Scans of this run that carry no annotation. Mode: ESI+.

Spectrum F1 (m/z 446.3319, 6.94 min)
{"peak_mz": [83.0528,109.1060,110.0891,118.0009,119.0565,121.1033,123.0482,136.0875,137.0733,151.0802,165.0594,182.0850,183.0871,210.9690,223.0979,264.2674,305.1281,313.2177,321.3298,323.2130,382.3450,388.2590,389.2631,393.7876,398.2381,408.8427,411.3272,412.3436,423.2886,426.3358,429.3140,431.3604,434.7469,436.3128,443.3673,444.3672], "h": [84,63,96,75,105,87,111,208,87,69,361,999,208,72,93,69,81,69,63,96,81,75,114,117,63,81,117,60,96,69,63,84,81,102,63,78]}

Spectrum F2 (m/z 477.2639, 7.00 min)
{"peak_mz": [104.1121,135.0057,137.0173,147.1120,206.1211,225.0350,251.0509,252.0541,280.1568,295.1973,307.1141,308.1100,360.9697,363.1705,364.1668,369.1981,378.3189,397.3174,404.2663,409.9567,413.1502,458.2855,462.2439,465.3540,475.2956,475.3705,475.4960,477.2592], "h": [58,58,76,58,47,66,103,63,42,50,87,45,79,53,61,55,42,47,66,50,47,45,55,63,111,82,42,999]}

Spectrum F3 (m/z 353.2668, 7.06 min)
{"peak_mz": [75.0297,90.0622,117.0744,119.0884,123.1169,155.0395,177.1690,184.0751,185.1834,190.9860,232.1420,253.0866,293.1803,306.3036,310.3156,313.2941,320.3356,331.3069,332.0119,332.2971,334.2886,338.3338,344.2735,350.2044,350.7667,351.2344,351.2928,353.2665], "h": [35,43,37,45,51,33,59,75,49,57,43,47,39,33,31,87,49,92,55,33,47,104,77,47,45,242,45,999]}

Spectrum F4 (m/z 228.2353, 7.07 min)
{"peak_mz": [90.9835,97.1066,158.9686,167.0371,178.1190,181.9782,213.1494,228.2353], "h": [82,58,70,82,77,42,68,999]}

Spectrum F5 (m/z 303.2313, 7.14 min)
{"peak_mz": [95.0922,97.1078,151.1538,163.1551,169.1228,173.1321,177.1711,179.0952,181.1271,214.1564,223.1740,225.1752,239.0095,243.0614,247.1030,257.0593,257.0884,269.2315,287.2522,290.6816,295.2693,299.6802,303.2356], "h": [71,68,78,71,78,85,78,71,152,71,61,71,68,71,75,81,54,85,91,115,78,142,999]}

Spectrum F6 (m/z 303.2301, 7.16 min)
{"peak_mz": [93.0785,96.0977,119.0918,161.1042,163.1477,189.1272,192.1840,220.9190,245.2444,263.1231,267.1588,269.2150,269.2400,284.2865,287.2322,303.2277], "h": [66,57,51,46,79,71,42,35,101,44,62,40,42,49,55,999]}

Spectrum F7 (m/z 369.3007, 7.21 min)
{"peak_mz": [82.9494,85.0342,96.0949,106.0563,111.1227,137.0574,154.0593,158.0245,159.0292,165.1298,184.0748,211.0620,221.1001,233.9367,240.2693,249.1576,307.0961,327.9252,336.3647,349.0084,367.2626,369.3003], "h": [67,62,62,67,46,59,43,67,67,51,75,62,48,51,62,70,48,43,54,51,46,999]}

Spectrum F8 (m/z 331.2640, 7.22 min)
{"peak_mz": [81.0773,91.0609,95.0883,97.0980,107.0909,109.0712,133.1025,135.1229,145.0354,147.1187,149.1343,153.0930,161.1376,163.1520,167.1103,175.1553,176.1521,181.1313,195.1378,202.0926,203.1711,219.0219,231.1680,236.8799,239.1928,249.1859,250.1924,256.0206,261.1856,281.1216,285.2298,288.9671,307.1956,313.2542,314.2542,331.2664], "h": [83,59,77,65,101,54,108,67,54,163,119,80,134,65,67,132,67,83,106,57,52,57,57,72,57,72,54,59,67,62,88,54,49,52,52,999]}

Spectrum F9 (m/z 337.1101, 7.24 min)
{"peak_mz": [80.9567,81.0759,146.9813,147.0082,161.0072,165.9933,167.0100,170.0080,174.9962,180.0350,198.0235,203.0202,213.1118,234.9793,249.0064,268.0972,269.1083,277.0492,293.2587,300.7999,302.2643,319.2709,331.1260,335.2300,335.3402,337.1056], "h": [80,55,42,53,44,53,40,48,48,42,63,70,53,38,42,65,93,38,44,67,61,34,53,70,51,999]}

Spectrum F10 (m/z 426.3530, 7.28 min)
{"peak_mz": [83.0933,85.0353,86.0394,95.0922,109.1045,120.0719,120.0895,123.1092,127.1499,129.0679,133.1046,138.0947,143.0827,147.0002,170.1117,191.1746,203.1813,227.1646,242.1415,281.1227,295.9635,298.2108,313.2591,324.3190,331.1744,332.2130,343.2097,352.1739,355.2020,403.0410,406.2345,424.3459,426.3586], "h": [132,622,71,58,84,87,93,90,110,90,74,61,84,74,58,145,97,74,52,90,81,71,64,55,55,55,61,58,74,55,84,412,999]}

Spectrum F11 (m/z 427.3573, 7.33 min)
{"peak_mz": [85.0341,97.1035,109.1094,111.0713,121.1008,135.0889,136.9334,139.1537,144.1048,149.1001,157.0453,165.0956,166.0995,169.1085,174.0977,175.1226,177.0844,189.1293,191.1080,202.9722,203.1053,205.1236,206.0897,219.1429,226.0344,245.1535,314.2885,325.3297,343.2525,350.9464,369.3030,371.3046,399.3269,425.3490,425.3898,427.3530], "h": [467,90,104,73,73,97,93,93,73,145,73,795,149,90,107,204,80,183,69,73,176,86,80,135,69,121,80,83,83,97,111,117,69,90,86,999]}

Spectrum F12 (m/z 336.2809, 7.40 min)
{"peak_mz": [86.1134,93.0598,98.9835,130.9964,139.0121,147.1236,149.0147,176.1317,180.8006,187.1381,194.0294,196.1457,205.1468,227.1076,243.1375,294.1266,297.2127,299.2141,308.8949,314.8348,317.2387,317.2935,334.2533,336.2789], "h": [125,170,165,193,97,153,204,170,176,278,131,176,159,102,136,102,148,97,136,114,250,165,119,999]}

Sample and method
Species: Homo sapiens
Acquired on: impact
Study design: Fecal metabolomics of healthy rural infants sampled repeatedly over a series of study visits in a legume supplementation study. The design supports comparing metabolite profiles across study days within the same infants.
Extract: ethanol-water (9:1)
Method: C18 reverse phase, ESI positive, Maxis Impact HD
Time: day 14
Material: feces
Clinical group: healthy
Dataset: Malawi Legume Study
